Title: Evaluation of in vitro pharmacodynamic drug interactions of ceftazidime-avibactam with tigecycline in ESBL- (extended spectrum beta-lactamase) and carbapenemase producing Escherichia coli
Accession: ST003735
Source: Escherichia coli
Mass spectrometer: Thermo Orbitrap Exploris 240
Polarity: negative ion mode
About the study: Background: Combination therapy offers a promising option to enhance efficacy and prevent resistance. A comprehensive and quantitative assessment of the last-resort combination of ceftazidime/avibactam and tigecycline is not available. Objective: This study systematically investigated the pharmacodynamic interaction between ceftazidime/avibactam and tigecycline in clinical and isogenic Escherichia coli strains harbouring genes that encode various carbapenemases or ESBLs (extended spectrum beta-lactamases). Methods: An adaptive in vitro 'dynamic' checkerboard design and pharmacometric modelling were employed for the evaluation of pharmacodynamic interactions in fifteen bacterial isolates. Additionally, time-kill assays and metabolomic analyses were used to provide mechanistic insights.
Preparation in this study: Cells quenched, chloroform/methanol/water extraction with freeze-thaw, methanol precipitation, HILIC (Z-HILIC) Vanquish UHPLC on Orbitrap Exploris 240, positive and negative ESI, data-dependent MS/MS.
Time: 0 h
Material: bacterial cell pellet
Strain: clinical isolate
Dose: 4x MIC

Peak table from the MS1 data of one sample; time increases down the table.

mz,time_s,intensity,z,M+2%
65.0146,74,1.4e6,-,-
145.0521,74,5.9e5,-,-
194.9061,74,4.3e5,-,-
160.9357,75,1.2e5,-,-
236.9530,75,9.2e4,-,-
100.9337,76,3.6e5,-,-
328.1689,76,1.5e5,-,-
239.1264,76,1.4e5,-,-
173.9577,76,1.0e5,-,-
154.9476,76,2.8e5,-,-
253.1115,76,2.1e5,-,-
763.5128,76,8.5e4,-,-
310.9024,77,5.1e5,-,-
76.5000,77,2.1e5,-,-
140.0467,77,9.1e4,-,-
761.4971,77,8.7e4,-,-
155.0020,77,2.1e6,-,-
172.9581,77,1.1e6,-,-
131.0365,77,6.5e5,-,-
97.0408,77,5.9e5,-,-
196.9946,77,4.6e5,-,-
352.2136,77,2.7e5,-,-
334.9389,77,2.4e5,-,-
309.1748,77,2.1e5,-,-
293.1799,77,1.7e5,-,-
672.9572,77,1.5e5,-,-
234.9217,77,1.5e5,-,-
235.1216,77,1.3e5,-,-
316.9824,77,1.3e5,-,-
258.9581,77,1.1e5,-,-
116.9287,78,2.1e6,-,-
339.2004,78,2.0e6,1,-
232.9249,78,1.3e6,-,-
256.9613,78,8.6e5,-,-
119.0172,78,7.1e5,-,-
292.8918,78,5.2e5,-,-
351.2215,78,2.4e5,-,-
233.9245,78,2.2e5,-,-
208.9348,78,1.3e5,-,-
311.9019,78,1.0e5,-,-
249.1498,78,9.1e4,-,-
135.0315,78,9.0e4,-,-
789.5285,78,8.9e4,-,-
94.9807,79,5.3e5,-,-
166.0546,79,3.2e5,-,-
313.1648,79,2.5e5,-,-
292.9461,79,2.0e5,-,-
221.0309,79,1.5e5,-,-
293.8913,79,1.3e5,-,-
353.2011,79,1.3e5,-,-
125.9003,79,1.2e5,-,-
314.9281,79,1.1e5,-,-
219.1030,79,8.5e4,-,-
129.0559,79,7.5e5,-,-
265.1481,79,6.8e5,-,-
179.0384,79,4.7e5,1,-
257.9609,79,1.4e5,-,-
337.2059,79,1.1e5,-,-
280.9977,79,9.5e4,-,-
130.9444,80,2.7e5,-,-
100.9994,80,2.2e5,-,-
243.1001,80,1.8e5,-,-
136.8634,80,1.1e5,-,-
269.1159,80,1.0e5,-,-
116.9287,81,2.1e6,-,-
140.9863,81,1.0e5,-,-
353.2168,81,8.5e4,-,-
233.1045,81,8.0e4,-,-
284.9693,81,2.7e5,-,-
156.0016,81,1.7e5,-,-
136.9914,81,1.6e5,-,-
286.9675,81,1.2e5,-,-
729.5268,81,1.2e5,-,-
685.9649,81,1.0e5,-,-
341.1964,81,1.0e5,-,-
694.4731,81,8.9e4,-,-
367.3589,81,8.7e4,-,-
225.1110,82,1.1e5,-,-
223.0285,82,8.9e4,-,-
313.0788,82,7.8e4,-,-
213.0897,82,1.4e6,-,-
252.1006,82,7.6e5,-,-
237.0896,82,6.2e5,-,-
227.1053,82,5.0e5,-,-
239.1053,82,5.0e5,-,-
211.0740,82,4.5e5,-,-
266.1162,82,4.2e5,-,-
223.0740,82,4.0e5,-,-
185.0836,82,3.5e5,-,-
264.1005,82,3.0e5,-,-
240.1005,82,3.0e5,-,-
293.1272,82,2.7e5,-,-
156.0569,82,2.7e5,-,-
238.0848,82,2.6e5,-,-
239.0959,82,1.4e5,-,-
172.0519,82,1.0e5,-,-
704.4869,82,1.0e5,-,-
131.0446,82,9.9e4,-,-
185.0583,82,8.9e4,-,-
215.0939,82,8.7e4,-,-
217.0846,82,8.6e4,-,-
231.1002,82,8.4e4,-,-
305.2159,83,2.5e5,-,-
133.0409,83,1.0e5,-,-
166.9840,83,1.0e5,-,-
93.0207,83,9.6e4,-,-
217.0034,83,8.8e4,-,-
699.4785,83,8.8e4,-,-
208.9187,83,8.4e4,-,-
708.5005,83,8.0e4,-,-
297.1532,84,1.8e6,1,5
297.2437,84,2.3e5,-,-
701.9955,84,2.3e5,-,-
155.1080,84,2.1e5,-,-
744.5495,84,1.8e5,-,-
87.0089,84,1.4e5,-,-
299.2594,84,1.3e5,-,-
323.1689,84,1.1e5,-,-
694.4881,84,9.6e4,2,-
319.2316,84,9.0e4,-,-
707.4942,84,8.9e4,-,-
342.9984,84,8.2e4,-,-
291.2002,84,3.1e5,-,-
277.1846,84,1.9e5,-,-
263.1291,84,1.7e5,-,-
379.2529,84,1.7e5,-,-
585.3436,84,1.2e5,-,-
770.4950,84,1.2e5,-,-
309.1533,84,1.1e5,-,-
162.9826,84,1.0e5,-,-
732.5182,84,8.0e4,-,-
232.0842,85,8.6e4,-,-
131.0365,86,1.9e6,-,-
66.0098,86,1.5e6,-,-
90.0099,86,1.2e6,-,-
99.0201,86,1.1e6,-,-
65.9986,86,9.7e5,-,-
108.0205,86,7.9e5,-,-
66.0180,86,4.0e5,-,-
117.0208,86,3.6e5,-,-
110.0361,86,3.5e5,-,-
106.0387,86,2.4e5,-,-
146.0362,86,2.0e5,-,-
97.0045,86,2.0e5,-,-
74.0248,86,1.8e5,-,-
115.0514,86,1.1e5,-,-
179.0577,86,8.2e4,-,-
245.1396,86,8.0e4,-,-
220.1467,86,4.8e5,-,-
271.2282,86,3.6e5,-,-
431.2113,86,1.6e5,-,-
499.2375,86,1.4e5,-,-
356.1722,86,1.4e5,-,-
160.0712,86,1.2e5,-,-
166.0624,86,1.0e5,-,-
152.0468,86,1.0e5,-,-
233.1549,86,9.6e4,-,-
156.9988,86,9.1e4,-,-
197.1550,86,9.1e4,-,-
671.4476,86,8.0e4,-,-
221.1549,87,1.8e6,1,-
587.3594,87,4.8e5,1,-
329.1529,87,4.8e5,-,-
467.1417,87,3.8e5,-,-
375.1798,87,2.8e5,-,-
201.1134,87,1.5e5,-,-
297.1710,87,1.2e5,-,-
266.1515,87,1.1e5,-,-
151.0628,87,1.1e5,-,-
713.9965,87,1.0e5,-,-
183.1392,87,8.8e4,-,-
309.1706,87,8.0e5,1,-
269.2124,87,3.7e5,-,-
331.1501,87,1.0e5,-,-
369.3020,87,1.0e5,-,-
397.2272,87,1.0e5,-,-
257.2125,87,8.1e4,-,-
186.0787,88,2.1e6,1,-
171.0679,88,1.8e6,1,10
172.0631,88,1.7e6,1,9
157.0522,88,1.5e6,-,-
163.0628,88,1.3e6,-,-
159.0679,88,1.3e6,-,-
121.0521,88,1.3e6,-,-
198.0788,88,1.1e6,-,-
184.0631,88,7.4e5,-,-
210.0787,88,6.2e5,-,-
196.0631,88,6.1e5,-,-
239.1053,88,5.8e5,-,-
211.0740,88,5.6e5,-,-
212.0944,88,5.6e5,-,-
79.0303,88,5.0e5,-,-
161.0835,88,4.9e5,-,-
174.0787,88,4.8e5,-,-
183.0679,88,4.6e5,-,-
149.0471,88,4.6e5,-,-
188.0944,88,4.5e5,-,-
202.0737,88,4.4e5,-,-
185.0836,88,4.2e5,-,-
190.0737,88,4.2e5,-,-
177.0784,88,4.1e5,-,-
189.0785,88,4.1e5,-,-
150.0675,88,3.9e5,-,-
187.0628,88,3.8e5,-,-
216.0892,88,3.6e5,-,-
199.0740,88,3.6e5,-,-
160.0631,88,3.5e5,-,-
201.0897,88,3.5e5,-,-
238.0848,88,3.5e5,-,-
173.0471,88,3.3e5,-,-
240.1006,88,3.3e5,-,-
251.1053,88,3.1e5,-,-
162.0788,88,3.0e5,-,-
187.0740,88,3.0e5,-,-
182.0475,88,2.9e5,-,-
229.0845,88,2.9e5,-,-
226.0849,88,2.8e5,-,-
146.0726,88,2.8e5,-,-
119.0365,88,2.8e5,-,-
64.0068,88,2.5e5,-,-
165.0784,88,2.4e5,-,-
215.1053,88,2.4e5,-,-
160.0519,88,2.4e5,-,-
228.0893,88,2.3e5,-,-
230.1048,88,2.3e5,-,-
200.0581,88,2.3e5,-,-
249.0896,88,2.3e5,-,-
241.1209,88,2.2e5,-,-
156.0570,88,2.1e5,-,-
222.0788,88,1.9e5,-,-
75.0088,88,1.8e5,-,-
185.0471,88,1.7e5,-,-
201.0785,88,1.7e5,-,-
227.0690,88,1.6e5,-,-
176.0580,88,1.6e5,-,-
140.0467,88,1.5e5,-,-
253.0847,88,1.5e5,-,-
226.1101,88,1.5e5,-,-
92.0336,88,1.4e5,-,-
189.0898,88,1.3e5,-,-
98.0361,88,1.3e5,-,-
290.1163,88,1.3e5,-,-
267.1115,88,1.3e5,-,-
267.1002,88,1.3e5,-,-
292.1319,88,1.2e5,-,-
265.1209,88,1.2e5,-,-
295.1375,88,1.2e5,-,-
203.0577,88,1.1e5,-,-
277.0958,88,1.1e5,-,-
296.1267,88,1.1e5,-,-
217.0734,88,1.1e5,-,-
156.0318,88,9.1e4,-,-
267.1969,88,9.0e4,-,-
213.0896,89,1.8e6,1,-
225.0897,89,1.4e6,1,-
252.1006,89,9.5e5,-,-
237.0897,89,7.0e5,-,-
173.0835,89,6.8e5,-,-
175.0628,89,6.3e5,-,-
205.0733,89,6.0e5,-,-
227.1054,89,5.5e5,-,-
266.1162,89,4.7e5,-,-
264.1005,89,3.9e5,-,-
214.0737,89,3.6e5,-,-
278.1162,89,3.3e5,-,-
305.1274,89,3.3e5,-,-
243.1002,89,3.0e5,-,-
279.1115,89,3.0e5,-,-
255.1003,89,2.9e5,-,-
224.0944,89,2.8e5,-,-
291.1115,89,2.5e5,-,-
241.0847,89,2.4e5,-,-
191.0941,89,2.2e5,-,-
254.1162,89,2.1e5,-,-
280.1319,89,2.1e5,-,-
218.1050,89,2.1e5,-,-
257.1160,89,2.0e5,-,-
276.1005,89,1.8e5,-,-
250.0849,89,1.8e5,-,-
181.0522,89,1.8e5,-,-
270.1112,89,1.7e5,-,-
214.1100,89,1.7e5,-,-
268.0956,89,1.6e5,-,-
195.0679,89,1.6e5,-,-
235.0740,89,1.6e5,-,-
185.0709,89,1.6e5,-,-
226.0738,89,1.6e5,-,-
282.1111,89,1.5e5,-,-
262.0849,89,1.4e5,-,-
199.0627,89,1.4e5,-,-
170.0726,89,1.4e5,-,-
228.1005,89,1.3e5,-,-
203.0941,89,1.3e5,-,-
263.1053,89,1.3e5,-,-
332.1384,89,1.3e5,-,-
344.1383,89,1.3e5,-,-
230.0686,89,1.3e5,-,-
319.1429,89,1.2e5,-,-
231.1002,89,1.2e5,-,-
240.0893,89,1.2e5,-,-
215.0689,89,1.0e5,-,-
244.0842,89,1.0e5,-,-
265.0960,89,1.0e5,-,-
294.1112,89,9.6e4,-,-
180.0781,89,9.0e4,-,-
238.1100,89,8.3e4,-,-
141.0923,89,8.1e4,-,-
243.1968,89,3.3e5,-,-
199.1342,89,1.3e5,-,-
673.9647,90,1.8e5,-,-
135.0566,90,1.2e5,-,-
112.0166,90,9.3e4,-,-
699.4786,90,9.2e4,-,-
257.1397,90,8.2e4,-,-
693.9814,90,7.9e4,-,-
236.0966,91,5.8e5,-,-
700.9883,91,2.7e5,-,-
117.9288,91,2.5e5,-,-
295.1553,91,2.1e5,-,-
762.5367,91,2.0e5,-,-
209.0584,91,1.8e5,-,-
241.1813,91,1.6e5,-,-
271.1191,91,1.2e5,-,-
270.2078,91,1.2e5,-,-
102.0643,91,9.9e4,-,-
177.0420,91,9.5e4,-,-
133.0522,91,2.1e6,-,-
109.0409,91,1.8e6,-,-
130.0413,91,1.8e6,-,-
118.0412,91,1.6e6,-,-
249.1135,91,1.3e6,1,-
124.0518,91,1.2e6,-,-
147.0678,91,1.1e6,-,-
82.0412,91,8.9e5,-,-
134.0362,91,6.5e5,-,-
105.0460,91,6.4e5,-,-
79.9438,91,6.0e5,-,-
136.0518,91,5.7e5,-,-
148.0519,91,5.1e5,-,-
134.0600,91,5.1e5,-,-
144.0569,91,4.9e5,-,-
138.0675,91,4.7e5,-,-
158.0474,91,4.1e5,-,-
223.0740,91,4.0e5,-,-
96.0568,91,3.9e5,-,-
771.5182,91,3.7e5,1,-
161.0471,91,3.4e5,-,-
108.0569,91,3.4e5,-,-
170.0475,91,3.3e5,-,-
204.0893,91,2.9e5,-,-
162.0675,91,2.8e5,-,-
188.0580,91,2.6e5,-,-
89.0147,91,2.6e5,-,-
121.0283,91,2.3e5,-,-
239.1291,91,2.3e5,-,-
81.0459,91,2.3e5,-,-
146.0555,91,2.2e5,-,-
205.1600,91,2.2e5,-,-
108.0398,91,2.1e5,-,-
80.0255,91,2.1e5,-,-
197.0583,91,1.8e5,-,-
178.0624,91,1.8e5,-,-
64.0194,91,1.8e5,-,-
158.0555,91,1.7e5,-,-
142.0412,91,1.5e5,-,-
141.0209,91,1.5e5,-,-
94.0412,91,1.5e5,-,-
279.1604,91,1.4e5,-,-
715.0040,91,1.4e5,-,-
199.0821,91,1.3e5,-,-
164.0832,91,1.3e5,-,-
229.1811,91,1.2e5,-,-
164.0661,91,1.1e5,-,-
65.0217,91,1.1e5,-,-
111.0565,91,1.1e5,-,-
715.4555,91,1.1e5,-,-
229.1209,91,9.6e4,-,-
680.4707,91,8.3e4,-,-
90.0099,92,1.7e6,-,-
69.0095,92,1.5e6,-,-
120.0569,92,1.5e6,-,-
132.0569,92,1.4e6,1,-
68.0143,92,1.2e6,-,-
99.0202,92,1.2e6,-,-
108.0205,92,1.0e6,-,-
65.9986,92,9.3e5,-,-
67.0303,92,9.2e5,-,-
100.9994,92,8.6e5,-,-
104.0256,92,8.0e5,-,-
122.0362,92,7.9e5,-,-
116.0256,92,7.8e5,-,-
82.0299,92,6.2e5,-,-
93.0096,92,5.7e5,-,-
95.0252,92,4.6e5,-,-
107.0252,92,4.5e5,-,-
83.0585,92,3.9e5,-,-
123.0566,92,3.9e5,-,-
759.5179,92,3.7e5,1,-
143.0365,92,3.6e5,-,-
169.0522,92,3.6e5,-,-
